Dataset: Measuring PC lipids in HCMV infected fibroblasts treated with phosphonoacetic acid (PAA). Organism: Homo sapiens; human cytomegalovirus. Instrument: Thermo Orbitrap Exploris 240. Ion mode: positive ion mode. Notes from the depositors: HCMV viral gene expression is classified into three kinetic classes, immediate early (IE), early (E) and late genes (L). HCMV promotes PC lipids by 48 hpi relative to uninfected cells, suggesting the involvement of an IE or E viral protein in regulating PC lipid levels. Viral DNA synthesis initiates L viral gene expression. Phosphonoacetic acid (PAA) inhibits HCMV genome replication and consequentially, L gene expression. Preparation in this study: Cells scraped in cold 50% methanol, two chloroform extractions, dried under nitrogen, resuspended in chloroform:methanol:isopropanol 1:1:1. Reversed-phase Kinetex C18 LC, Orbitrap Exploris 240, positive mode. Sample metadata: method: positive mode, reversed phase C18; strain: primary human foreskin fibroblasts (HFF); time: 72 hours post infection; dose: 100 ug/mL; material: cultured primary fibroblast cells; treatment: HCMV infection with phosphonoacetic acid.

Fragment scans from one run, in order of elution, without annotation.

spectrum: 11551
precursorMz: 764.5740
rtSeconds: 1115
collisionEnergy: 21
Mz: [102.128, 764.574]
relInt: [1.00, 0.36]

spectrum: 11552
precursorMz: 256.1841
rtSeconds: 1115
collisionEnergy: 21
Mz: [125.107, 194.009, 256.184]
relInt: [0.01, 0.04, 1.00]

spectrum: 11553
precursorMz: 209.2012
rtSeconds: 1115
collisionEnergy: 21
Mz: [149.023, 167.034, 209.201]
relInt: [0.04, 0.01, 1.00]

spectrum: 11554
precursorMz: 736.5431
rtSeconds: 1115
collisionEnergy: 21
Mz: [81.005, 223.957, 224.772, 259.276, 285.095, 495.264, 520.133, 551.326, 607.389, 663.453, 675.299, 736.542]
relInt: [0.03, 0.03, 0.04, 0.03, 0.03, 0.07, 0.03, 0.08, 0.14, 0.10, 0.03, 1.00]

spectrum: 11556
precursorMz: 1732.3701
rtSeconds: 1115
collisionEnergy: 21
Mz: [173.114, 559.827, 602.471, 819.291]
relInt: [0.96, 0.90, 1.00, 0.97]

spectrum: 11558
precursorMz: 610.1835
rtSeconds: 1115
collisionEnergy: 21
Mz: [102.128, 103.133, 103.144, 110.077, 190.179, 192.060, 221.085, 239.095, 281.052, 324.672, 328.702, 355.070, 418.319, 610.185]
relInt: [0.12, 0.12, 0.12, 0.11, 0.12, 0.11, 0.14, 0.12, 0.12, 0.11, 0.11, 0.70, 0.10, 1.00]

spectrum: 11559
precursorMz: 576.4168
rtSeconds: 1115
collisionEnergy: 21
Mz: [88.112, 102.128, 276.126, 551.834, 576.416]
relInt: [1.00, 0.39, 0.12, 0.11, 0.37]

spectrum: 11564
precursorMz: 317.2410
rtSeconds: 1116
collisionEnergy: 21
Mz: [62.893, 73.932, 79.075, 102.128, 221.156]
relInt: [0.08, 0.09, 0.08, 1.00, 0.07]

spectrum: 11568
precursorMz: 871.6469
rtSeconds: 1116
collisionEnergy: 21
Mz: [138.176, 198.959, 209.201, 415.335, 502.086, 512.004, 590.003, 757.042]
relInt: [0.12, 0.12, 1.00, 0.13, 0.13, 0.14, 0.13, 0.14]

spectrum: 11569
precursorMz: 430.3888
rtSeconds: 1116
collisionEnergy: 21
Mz: [60.081, 158.964, 291.247, 352.274, 398.470, 430.389]
relInt: [0.23, 1.00, 0.07, 0.07, 0.07, 0.09]

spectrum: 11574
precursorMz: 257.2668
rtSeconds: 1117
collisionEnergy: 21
Mz: [54.052, 152.894, 194.010, 195.013, 196.006, 235.763, 257.267]
relInt: [0.01, 0.01, 0.01, 0.04, 0.03, 0.01, 1.00]

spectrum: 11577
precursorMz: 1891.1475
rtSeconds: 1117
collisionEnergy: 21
Mz: [200.707, 212.935, 417.910, 459.667, 957.880]
relInt: [0.76, 0.82, 0.89, 1.00, 0.86]

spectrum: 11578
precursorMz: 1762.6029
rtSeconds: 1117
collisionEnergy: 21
Mz: [176.425, 256.138, 389.773, 446.686, 518.371, 556.661, 999.350, 1117.794]
relInt: [0.80, 0.72, 0.76, 0.84, 1.00, 0.84, 0.79, 0.88]

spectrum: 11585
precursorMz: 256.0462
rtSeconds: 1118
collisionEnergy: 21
Mz: [88.076, 125.107, 194.009, 256.046]
relInt: [0.09, 0.11, 0.61, 1.00]

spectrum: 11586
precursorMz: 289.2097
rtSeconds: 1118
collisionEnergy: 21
Mz: [70.022, 88.112, 138.903, 148.991, 167.073, 212.816]
relInt: [0.12, 1.00, 0.14, 0.14, 0.15, 0.15]

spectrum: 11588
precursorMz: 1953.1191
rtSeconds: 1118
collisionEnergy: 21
Mz: [151.618, 196.446, 202.066, 207.896, 256.182, 314.925, 558.453, 875.070, 889.317, 1203.244, 1482.710, 1535.792]
relInt: [0.68, 0.70, 0.72, 0.70, 1.00, 0.71, 0.77, 0.76, 0.80, 0.85, 0.88, 0.83]

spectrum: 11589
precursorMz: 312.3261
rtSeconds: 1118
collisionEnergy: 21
Mz: [62.072, 69.101, 125.107, 156.954, 207.186, 227.759, 236.243, 312.326]
relInt: [0.06, 0.06, 0.09, 0.06, 0.12, 0.07, 0.07, 1.00]

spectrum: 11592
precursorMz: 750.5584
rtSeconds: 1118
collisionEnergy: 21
Mz: [88.112, 750.558]
relInt: [1.00, 0.58]

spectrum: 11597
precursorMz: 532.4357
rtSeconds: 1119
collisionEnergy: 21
Mz: [64.978, 142.123, 190.784, 193.949, 259.270, 300.253, 345.409, 353.977, 464.426]
relInt: [0.40, 1.00, 0.45, 0.38, 0.39, 0.36, 0.42, 0.34, 0.42]

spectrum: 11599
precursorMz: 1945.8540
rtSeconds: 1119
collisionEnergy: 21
Mz: [459.860, 1066.569, 1236.623, 1372.486]
relInt: [0.91, 0.98, 1.00, 0.88]

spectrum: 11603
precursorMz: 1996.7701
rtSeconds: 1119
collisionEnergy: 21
Mz: [154.195, 155.054, 187.637, 203.070, 262.514, 306.498, 342.752, 745.750, 1368.245, 1403.589, 1840.743]
relInt: [0.83, 0.93, 0.81, 0.79, 0.78, 0.93, 0.80, 0.96, 0.95, 1.00, 0.98]

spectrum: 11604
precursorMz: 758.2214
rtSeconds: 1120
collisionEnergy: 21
Mz: [149.045, 221.084, 239.095, 281.051, 299.061, 341.018, 355.070, 359.028, 415.037, 429.088, 499.757, 503.106, 558.798, 758.222]
relInt: [0.07, 0.06, 0.03, 0.11, 0.28, 0.04, 0.07, 0.10, 0.12, 0.13, 0.03, 0.11, 0.04, 1.00]

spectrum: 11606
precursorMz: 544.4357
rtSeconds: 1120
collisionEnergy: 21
Mz: [88.112, 108.082, 224.019, 267.826, 269.803, 301.979, 371.980, 448.379]
relInt: [0.96, 0.76, 1.00, 0.82, 0.71, 0.76, 0.77, 0.77]

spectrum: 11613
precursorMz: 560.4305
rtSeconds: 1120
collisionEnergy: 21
Mz: [59.896, 70.894, 79.080, 129.954, 165.983, 170.154, 279.711, 481.366, 518.449]
relInt: [0.38, 0.34, 0.40, 0.30, 0.37, 1.00, 0.39, 0.34, 0.33]

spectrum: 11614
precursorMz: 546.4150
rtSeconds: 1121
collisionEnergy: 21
Mz: [58.986, 65.967, 79.070, 156.139, 262.847, 310.752, 520.652]
relInt: [0.34, 0.37, 0.42, 1.00, 0.32, 0.34, 0.41]

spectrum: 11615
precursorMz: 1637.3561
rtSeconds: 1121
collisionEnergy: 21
Mz: [155.539, 174.976, 202.090, 298.591, 326.129, 365.827, 533.127, 1381.719]
relInt: [0.56, 0.53, 1.00, 0.51, 0.60, 0.59, 0.62, 0.61]

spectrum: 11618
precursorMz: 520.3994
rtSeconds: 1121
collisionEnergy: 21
Mz: [75.083, 89.979, 102.128, 115.929, 156.876, 471.930]
relInt: [0.60, 0.64, 1.00, 0.65, 0.56, 0.73]

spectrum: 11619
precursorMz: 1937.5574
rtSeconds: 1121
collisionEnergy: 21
Mz: [153.957, 232.870, 238.837, 254.109, 311.545, 686.690, 1063.041]
relInt: [1.00, 0.82, 0.71, 0.71, 0.96, 0.79, 0.90]

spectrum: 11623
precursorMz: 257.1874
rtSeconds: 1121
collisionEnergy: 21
Mz: [75.078, 78.086, 195.012, 243.094, 257.188]
relInt: [0.01, 0.01, 0.02, 0.01, 1.00]

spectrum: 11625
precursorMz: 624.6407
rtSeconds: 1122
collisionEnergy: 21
Mz: [88.112, 101.027, 202.780, 221.084, 299.305, 307.001, 310.765, 369.122, 392.200, 435.415, 537.533, 565.566, 588.400, 624.637]
relInt: [1.00, 0.10, 0.09, 0.09, 0.13, 0.07, 0.07, 0.11, 0.08, 0.08, 0.20, 0.25, 0.08, 0.69]

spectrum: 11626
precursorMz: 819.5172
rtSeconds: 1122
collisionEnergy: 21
Mz: [156.175, 237.916, 239.132, 310.339, 341.907, 379.763, 592.857]
relInt: [1.00, 0.77, 0.78, 0.78, 0.89, 0.82, 0.82]

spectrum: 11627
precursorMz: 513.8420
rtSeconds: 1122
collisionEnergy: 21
Mz: [67.072, 94.075, 102.127, 286.035, 302.033, 318.793, 363.789, 386.781, 392.003, 395.705, 408.787, 447.416, 471.793]
relInt: [0.42, 0.43, 0.56, 0.43, 0.46, 0.55, 0.67, 0.43, 0.45, 0.40, 0.99, 0.52, 1.00]

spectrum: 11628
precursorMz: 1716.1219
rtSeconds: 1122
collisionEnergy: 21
Mz: [151.810, 159.803, 242.983, 291.318, 652.674, 721.593]
relInt: [0.76, 0.83, 0.89, 0.86, 1.00, 0.86]

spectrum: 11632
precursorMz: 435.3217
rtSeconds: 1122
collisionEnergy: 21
Mz: [72.096, 72.103, 118.073, 412.076, 435.325]
relInt: [0.45, 0.45, 0.40, 0.44, 1.00]

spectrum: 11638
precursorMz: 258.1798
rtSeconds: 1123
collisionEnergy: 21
Mz: [87.910, 191.078, 196.004, 218.208, 258.179]
relInt: [0.03, 0.03, 0.08, 0.03, 1.00]

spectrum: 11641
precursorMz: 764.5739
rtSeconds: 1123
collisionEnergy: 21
Mz: [102.128, 764.574]
relInt: [1.00, 0.34]

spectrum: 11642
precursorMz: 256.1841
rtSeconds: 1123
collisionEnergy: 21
Mz: [125.107, 194.009, 256.184]
relInt: [0.01, 0.04, 1.00]

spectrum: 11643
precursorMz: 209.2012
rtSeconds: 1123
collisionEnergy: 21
Mz: [149.023, 167.034, 209.201]
relInt: [0.04, 0.01, 1.00]

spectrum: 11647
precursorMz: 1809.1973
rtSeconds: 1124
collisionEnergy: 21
Mz: [252.916, 295.215, 696.955, 1147.273]
relInt: [0.76, 0.74, 0.74, 1.00]

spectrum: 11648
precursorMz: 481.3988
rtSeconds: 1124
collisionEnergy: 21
Mz: [133.086, 182.221, 212.758, 220.861, 283.176, 287.122, 313.878, 318.792, 319.798, 363.790, 381.801, 422.839, 440.850]
relInt: [0.11, 0.10, 0.08, 0.08, 0.35, 0.08, 0.12, 0.25, 0.08, 1.00, 0.36, 0.54, 0.11]

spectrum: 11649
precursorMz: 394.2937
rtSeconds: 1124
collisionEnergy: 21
Mz: [52.965, 59.900, 69.909, 82.050, 149.023, 150.026, 151.030, 156.035, 174.806, 202.173, 209.117, 213.231, 328.895, 394.296]
relInt: [0.46, 0.46, 0.41, 0.45, 0.62, 0.54, 0.46, 0.49, 0.43, 0.44, 1.00, 0.43, 0.47, 0.94]

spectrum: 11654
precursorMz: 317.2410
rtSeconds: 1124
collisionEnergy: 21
Mz: [90.881, 92.973, 100.867, 102.128, 259.736]
relInt: [0.09, 0.09, 0.08, 1.00, 0.09]

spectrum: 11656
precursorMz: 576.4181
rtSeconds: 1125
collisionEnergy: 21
Mz: [88.112, 102.128, 530.635, 576.416]
relInt: [1.00, 0.40, 0.09, 0.31]

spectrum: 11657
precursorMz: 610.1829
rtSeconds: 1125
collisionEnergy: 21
Mz: [74.096, 85.887, 122.075, 156.942, 239.095, 245.856, 281.050, 328.845, 355.070, 363.232, 415.031, 464.422, 537.534, 610.185]
relInt: [0.13, 0.10, 0.11, 0.13, 0.17, 0.13, 0.17, 0.10, 0.87, 0.10, 0.14, 0.12, 0.23, 1.00]

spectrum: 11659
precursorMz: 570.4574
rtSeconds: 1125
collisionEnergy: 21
Mz: [66.027, 75.959, 89.060, 133.086, 220.239, 341.288, 346.935, 371.227, 492.219, 556.298, 570.456]
relInt: [0.19, 0.18, 0.21, 0.31, 0.19, 0.17, 0.18, 0.32, 0.21, 0.18, 1.00]

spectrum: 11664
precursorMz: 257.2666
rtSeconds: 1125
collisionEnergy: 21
Mz: [62.945, 74.084, 85.907, 143.032, 190.811, 195.013, 196.005, 257.267]
relInt: [0.01, 0.01, 0.01, 0.01, 0.01, 0.02, 0.02, 1.00]

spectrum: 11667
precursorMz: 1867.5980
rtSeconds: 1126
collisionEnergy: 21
Mz: [204.229, 206.567, 265.895, 266.815, 290.494, 524.628, 552.218, 928.167, 998.362, 1227.619, 1311.084, 1805.733]
relInt: [0.79, 0.81, 0.80, 0.82, 0.86, 0.84, 0.78, 0.74, 0.79, 0.83, 1.00, 0.87]

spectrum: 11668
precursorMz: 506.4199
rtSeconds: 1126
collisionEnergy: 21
Mz: [102.128, 116.107, 142.986, 158.037, 413.882, 427.033]
relInt: [0.65, 1.00, 0.73, 0.70, 0.79, 0.64]

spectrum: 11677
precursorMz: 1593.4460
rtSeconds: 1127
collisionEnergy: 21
Mz: [245.679, 248.064, 615.393, 1062.351, 1476.187]
relInt: [0.88, 0.86, 0.95, 1.00, 0.93]

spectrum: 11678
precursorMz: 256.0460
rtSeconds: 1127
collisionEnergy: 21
Mz: [88.076, 125.107, 194.009, 256.046]
relInt: [0.07, 0.10, 0.49, 1.00]

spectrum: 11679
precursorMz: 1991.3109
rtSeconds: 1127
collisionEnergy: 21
Mz: [271.995, 403.385, 518.499, 525.623, 578.000, 604.531, 609.373, 721.818, 1702.732]
relInt: [0.92, 0.78, 1.00, 0.75, 0.78, 0.82, 0.82, 0.90, 0.97]

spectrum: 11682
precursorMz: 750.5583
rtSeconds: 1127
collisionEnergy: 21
Mz: [88.112, 750.558]
relInt: [1.00, 0.58]

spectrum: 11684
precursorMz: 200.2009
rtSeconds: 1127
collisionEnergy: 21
Mz: [140.143, 168.175, 200.201]
relInt: [0.33, 0.01, 1.00]

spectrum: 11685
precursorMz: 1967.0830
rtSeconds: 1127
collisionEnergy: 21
Mz: [158.678, 190.038, 193.501, 210.939, 215.991, 246.584, 253.599, 328.158, 595.665, 1060.038, 1621.566]
relInt: [0.85, 0.85, 0.78, 0.91, 0.85, 0.83, 0.78, 0.82, 1.00, 0.90, 0.83]

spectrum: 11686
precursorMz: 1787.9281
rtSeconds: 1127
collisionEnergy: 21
Mz: [210.656, 269.186, 393.988, 415.375, 513.683, 537.772, 770.061, 908.191, 1021.678, 1108.040, 1261.647, 1776.052, 1784.107]
relInt: [0.76, 0.77, 0.93, 0.94, 0.97, 0.85, 0.84, 0.85, 0.78, 1.00, 0.89, 0.99, 0.96]

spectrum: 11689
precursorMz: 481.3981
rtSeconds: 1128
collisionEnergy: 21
Mz: [150.847, 158.965, 202.090, 211.215, 283.175, 289.331, 318.791, 363.789, 364.790, 381.801, 422.839, 423.844, 440.850, 445.052]
relInt: [0.08, 0.10, 0.10, 0.07, 0.36, 0.08, 0.18, 1.00, 0.12, 0.27, 0.58, 0.14, 0.12, 0.08]

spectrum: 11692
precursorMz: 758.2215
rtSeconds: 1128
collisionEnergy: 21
Mz: [134.954, 149.045, 221.084, 225.042, 239.095, 281.051, 299.061, 341.019, 355.070, 359.028, 415.037, 429.089, 503.107, 758.222]
relInt: [0.03, 0.07, 0.05, 0.03, 0.04, 0.12, 0.25, 0.09, 0.10, 0.11, 0.10, 0.14, 0.09, 1.00]

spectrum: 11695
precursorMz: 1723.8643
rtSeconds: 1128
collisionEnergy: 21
Mz: [152.003, 161.716, 170.220, 435.201, 640.792, 745.758, 933.473, 1305.274, 1305.505, 1495.724]
relInt: [0.72, 0.71, 0.85, 0.85, 0.80, 0.95, 1.00, 0.78, 0.82, 0.81]

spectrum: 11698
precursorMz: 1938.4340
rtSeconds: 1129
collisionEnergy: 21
Mz: [164.536, 184.222, 225.565, 249.454, 312.324, 314.472, 580.434, 637.423, 803.023, 1014.708, 1067.382, 1460.144, 1474.046, 1504.829]
relInt: [0.69, 0.61, 0.62, 0.61, 0.59, 0.60, 0.62, 0.67, 1.00, 0.82, 0.69, 0.64, 0.63, 0.66]

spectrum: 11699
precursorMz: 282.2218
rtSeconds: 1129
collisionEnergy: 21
Mz: [101.066, 158.917, 282.222]
relInt: [0.04, 0.05, 1.00]

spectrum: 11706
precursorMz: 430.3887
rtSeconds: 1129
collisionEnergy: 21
Mz: [60.081, 98.984, 107.050, 138.120, 158.964, 223.024, 223.176, 251.223, 360.028, 430.389]
relInt: [0.20, 0.09, 0.08, 0.09, 1.00, 0.07, 0.08, 0.08, 0.09, 0.12]

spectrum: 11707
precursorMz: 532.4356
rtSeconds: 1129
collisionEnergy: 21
Mz: [128.104, 142.123, 287.707, 327.290]
relInt: [0.23, 1.00, 0.21, 0.29]

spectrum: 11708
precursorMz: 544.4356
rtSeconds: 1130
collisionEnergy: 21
Mz: [64.978, 116.043, 167.993, 227.083]
relInt: [0.57, 0.43, 0.58, 1.00]

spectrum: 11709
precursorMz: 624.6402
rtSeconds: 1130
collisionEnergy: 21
Mz: [87.084, 88.112, 89.115, 125.993, 128.939, 147.036, 202.090, 392.137, 406.046, 488.683, 513.259, 542.535, 566.571, 569.316]
relInt: [0.18, 1.00, 0.18, 0.18, 0.16, 0.17, 0.26, 0.18, 0.17, 0.15, 0.29, 0.16, 0.38, 0.22]

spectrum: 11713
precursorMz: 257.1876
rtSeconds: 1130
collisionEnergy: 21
Mz: [55.902, 84.972, 170.001, 195.012, 196.005, 257.187]
relInt: [0.01, 0.01, 0.01, 0.02, 0.02, 1.00]

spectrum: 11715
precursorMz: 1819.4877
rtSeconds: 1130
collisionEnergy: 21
Mz: [192.771, 326.511, 694.703, 850.888, 1020.135]
relInt: [0.83, 1.00, 1.00, 0.97, 0.97]

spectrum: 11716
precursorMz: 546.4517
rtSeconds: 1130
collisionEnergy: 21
Mz: [94.081, 156.138, 156.175, 209.849, 333.846, 356.757, 441.521]
relInt: [0.31, 1.00, 0.35, 0.33, 0.39, 0.34, 0.37]

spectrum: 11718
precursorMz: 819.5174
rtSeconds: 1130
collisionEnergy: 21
Mz: [91.365, 111.427, 158.553, 420.127]
relInt: [0.84, 0.97, 1.00, 0.88]

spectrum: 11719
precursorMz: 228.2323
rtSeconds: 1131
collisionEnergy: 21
Mz: [91.094, 125.146, 168.175, 212.861, 228.232]
relInt: [0.04, 0.03, 0.16, 0.03, 1.00]

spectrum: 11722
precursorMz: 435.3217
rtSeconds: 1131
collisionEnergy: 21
Mz: [57.978, 58.978, 109.114, 167.137, 193.038, 203.085, 324.841, 341.019, 435.325]
relInt: [0.23, 0.17, 0.21, 0.19, 0.21, 1.00, 0.23, 0.21, 0.55]

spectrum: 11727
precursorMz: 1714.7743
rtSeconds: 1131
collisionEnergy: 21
Mz: [208.131, 227.079, 265.739, 265.759, 276.405, 1110.839, 1440.561, 1494.853]
relInt: [0.73, 0.85, 0.73, 0.73, 0.85, 0.89, 1.00, 0.95]

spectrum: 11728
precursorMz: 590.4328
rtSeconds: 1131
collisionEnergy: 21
Mz: [67.042, 102.128, 141.093, 182.035, 226.195, 233.054, 590.434]
relInt: [0.14, 1.00, 0.14, 0.13, 0.13, 0.13, 0.28]

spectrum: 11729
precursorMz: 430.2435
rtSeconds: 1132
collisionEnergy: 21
Mz: [60.081, 64.977, 79.003, 158.964, 360.028, 430.243]
relInt: [0.30, 0.09, 0.08, 0.87, 0.13, 1.00]

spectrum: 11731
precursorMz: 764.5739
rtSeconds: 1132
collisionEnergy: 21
Mz: [102.128, 764.574]
relInt: [1.00, 0.37]

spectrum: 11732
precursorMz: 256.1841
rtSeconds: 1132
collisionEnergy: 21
Mz: [125.107, 194.009, 256.184]
relInt: [0.01, 0.04, 1.00]

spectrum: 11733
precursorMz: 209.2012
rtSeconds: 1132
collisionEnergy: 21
Mz: [149.023, 167.034, 203.086, 209.201]
relInt: [0.04, 0.01, 0.01, 1.00]

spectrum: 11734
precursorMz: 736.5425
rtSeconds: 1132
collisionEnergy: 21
Mz: [82.900, 200.201, 295.689, 322.356, 460.492, 475.030, 495.264, 515.911, 551.328, 607.393, 625.126, 663.454, 736.542]
relInt: [0.03, 0.03, 0.03, 0.03, 0.03, 0.03, 0.04, 0.03, 0.10, 0.14, 0.04, 0.08, 1.00]

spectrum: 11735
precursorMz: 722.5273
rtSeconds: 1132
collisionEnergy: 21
Mz: [87.952, 130.829, 150.922, 285.176, 421.126, 495.266, 551.328, 607.391, 663.454, 722.527]
relInt: [0.02, 0.03, 0.03, 0.03, 0.03, 0.11, 0.21, 0.29, 0.30, 1.00]

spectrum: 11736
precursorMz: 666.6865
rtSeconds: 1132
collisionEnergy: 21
Mz: [102.128, 264.729, 355.740, 412.387, 550.785, 565.565, 638.335, 666.686]
relInt: [1.00, 0.05, 0.05, 0.05, 0.05, 0.17, 0.06, 0.23]

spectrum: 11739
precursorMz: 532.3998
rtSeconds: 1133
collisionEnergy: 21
Mz: [69.050, 111.886, 142.123, 232.092, 296.325, 337.101]
relInt: [0.21, 0.17, 1.00, 0.17, 0.17, 0.19]

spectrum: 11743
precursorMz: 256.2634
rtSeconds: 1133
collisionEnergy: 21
Mz: [194.009, 256.263]
relInt: [0.06, 1.00]

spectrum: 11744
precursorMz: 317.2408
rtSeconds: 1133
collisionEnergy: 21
Mz: [102.128, 150.901, 252.813]
relInt: [1.00, 0.06, 0.06]

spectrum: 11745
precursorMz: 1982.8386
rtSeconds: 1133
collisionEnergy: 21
Mz: [161.853, 193.715, 285.738, 1556.282, 1662.194]
relInt: [0.81, 0.95, 0.81, 0.96, 1.00]

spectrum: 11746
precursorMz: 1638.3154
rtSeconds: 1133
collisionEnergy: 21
Mz: [150.765, 208.924, 236.790, 239.590, 363.958, 516.209, 673.466, 876.932, 1033.506]
relInt: [0.59, 0.66, 0.59, 0.58, 0.70, 0.72, 0.70, 0.75, 1.00]

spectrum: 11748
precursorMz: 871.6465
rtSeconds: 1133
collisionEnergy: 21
Mz: [92.004, 178.927, 209.201, 258.779, 316.751, 596.421, 794.137, 871.646]
relInt: [0.10, 0.10, 1.00, 0.10, 0.10, 0.12, 0.10, 0.12]

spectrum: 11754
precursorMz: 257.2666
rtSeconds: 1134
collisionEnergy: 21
Mz: [111.003, 153.021, 194.010, 195.012, 196.005, 257.267]
relInt: [0.01, 0.01, 0.01, 0.04, 0.02, 1.00]

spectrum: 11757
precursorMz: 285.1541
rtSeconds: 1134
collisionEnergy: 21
Mz: [116.966, 159.013, 201.060, 241.092, 243.107, 249.844, 269.036, 285.154]
relInt: [0.36, 0.47, 0.55, 0.37, 0.88, 0.09, 0.10, 1.00]

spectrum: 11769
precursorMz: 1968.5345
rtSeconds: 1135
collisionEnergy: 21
Mz: [152.653, 186.582, 202.090, 210.294, 232.553, 994.276, 1315.933]
relInt: [0.53, 0.52, 1.00, 0.54, 0.50, 0.64, 0.63]

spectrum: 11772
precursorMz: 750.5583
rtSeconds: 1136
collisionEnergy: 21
Mz: [88.112, 750.558]
relInt: [1.00, 0.59]

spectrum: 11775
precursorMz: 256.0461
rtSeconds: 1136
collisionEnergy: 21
Mz: [125.107, 194.009, 256.046]
relInt: [0.14, 0.74, 1.00]

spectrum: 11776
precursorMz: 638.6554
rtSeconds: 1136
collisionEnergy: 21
Mz: [102.128, 103.131, 127.866, 132.903, 150.144, 358.237, 448.231, 483.552, 538.538]
relInt: [1.00, 0.22, 0.11, 0.11, 0.13, 0.12, 0.13, 0.12, 0.17]
